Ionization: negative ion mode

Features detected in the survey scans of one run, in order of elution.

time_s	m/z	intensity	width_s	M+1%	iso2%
857	743.483	1.7e1	9	-	-
857	777.536	7.1e0	5	-	-
857	202.933	5.1e0	5	-	-
857	684.470	3.0e1	8	-	-
858	141.924	8.1e0	4	-	-
858	806.632	5.1e0	4	-	-
858	104.930	7.3e0	6	-	-
858	109.941	5.1e0	6	-	-
859	683.455	4.7e1	2	-	-
860	741.477	3.6e1	12	-	-
860	101.935	2.9e1	21	-	-
860	113.928	1.9e1	12	-	-
860	681.436	3.3e1	8	-	-
860	742.471	2.3e1	6	56	-
860	216.856	1.7e1	6	-	-
861	742.454	1.5e1	8	-	-
861	142.942	7.1e0	5	-	-
861	325.181	2.5e1	4	-	-
861	686.532	8.1e0	5	-	-
861	173.926	5.1e0	4	-	-
862	837.487	3.1e1	6	-	-
862	137.009	2.4e1	15	-	-
862	128.933	1.3e1	9	-	-
862	817.490	1.1e1	3	-	-
862	901.418	6.1e0	4	-	-
864	134.893	3.6e1	11	-	-
864	183.866	4.1e0	5	-	-
864	837.476	3.4e1	9	-	-
865	709.484	4.4e1	8	-	-
865	174.866	2.8e1	18	-	-
865	104.934	6.8e0	6	-	-
866	199.852	4.6e1	12	-	-
866	102.935	1.5e1	9	-	-
866	353.202	1.3e1	4	-	-
866	744.483	1.1e1	7	-	-
866	190.861	8.5e0	3	-	-
867	713.175	1.8e1	7	-	-
867	216.852	1.7e1	6	-	-
867	839.485	1.0e1	3	-	-
867	681.437	3.6e1	3	-	-
867	126.932	5.1e0	3	-	-
868	653.267	1.1e1	9	-	-
868	710.492	2.5e1	11	-	-
869	199.850	4.4e1	5	-	-
869	681.452	4.1e1	10	-	-
869	102.947	1.5e1	4	-	-
869	811.457	1.1e1	4	-	-
869	293.186	7.1e0	7	-	-
869	741.465	4.3e1	12	-	-
869	465.344	1.1e1	5	-	-
870	353.205	1.9e1	6	-	-
871	200.859	3.4e1	17	-	-
871	114.939	2.8e1	13	-	-
871	743.471	2.0e1	4	-	-
873	137.009	2.1e1	6	-	-
873	199.856	3.2e1	3	-	-
873	102.939	2.4e1	5	-	-
874	742.480	2.0e1	6	-	-
874	125.932	4.3e1	4	-	-
874	200.856	2.6e1	5	-	-
875	113.930	1.9e1	9	-	-
876	199.852	4.6e1	6	-	-
876	274.785	1.3e1	8	-	-
876	183.860	8.9e0	4	-	-
876	216.855	2.1e1	5	-	-
877	833.516	1.5e1	5	-	-
877	172.864	1.3e1	5	-	-
878	655.420	3.9e1	3	-	-
878	682.443	2.2e1	3	-	-
878	839.477	1.6e1	5	-	-
878	184.860	1.4e1	6	-	-
878	685.477	3.1e1	4	-	-
878	325.181	2.5e1	9	-	-
878	216.850	1.8e1	4	-	-
879	486.281	1.1e1	6	-	-
879	134.898	3.5e1	14	-	-
879	200.859	3.2e1	3	-	-
880	831.500	1.4e1	6	-	-
880	744.504	9.1e0	5	-	-
881	837.468	3.2e1	11	-	-
881	136.892	1.8e1	8	-	-
881	189.854	9.1e0	5	-	-
882	741.459	4.7e1	6	-	-
882	465.332	1.8e1	6	-	-
883	485.277	3.3e1	7	-	-
883	174.867	3.1e1	8	-	-
883	145.926	1.2e1	11	-	-
884	681.446	5.1e1	14	54	-
884	709.480	5.1e1	13	-	-
884	325.187	2.6e1	6	-	-
885	741.469	4.3e1	8	-	-
886	451.320	2.6e1	9	-	-
886	707.467	1.7e1	6	-	-
887	325.182	2.2e1	4	-	-
887	272.791	1.7e1	3	-	-
887	137.012	1.2e1	11	-	-
888	276.789	1.0e1	5	-	-
889	274.794	1.4e1	6	-	-
890	118.931	2.0e1	7	-	-
890	176.863	1.7e1	10	-	-
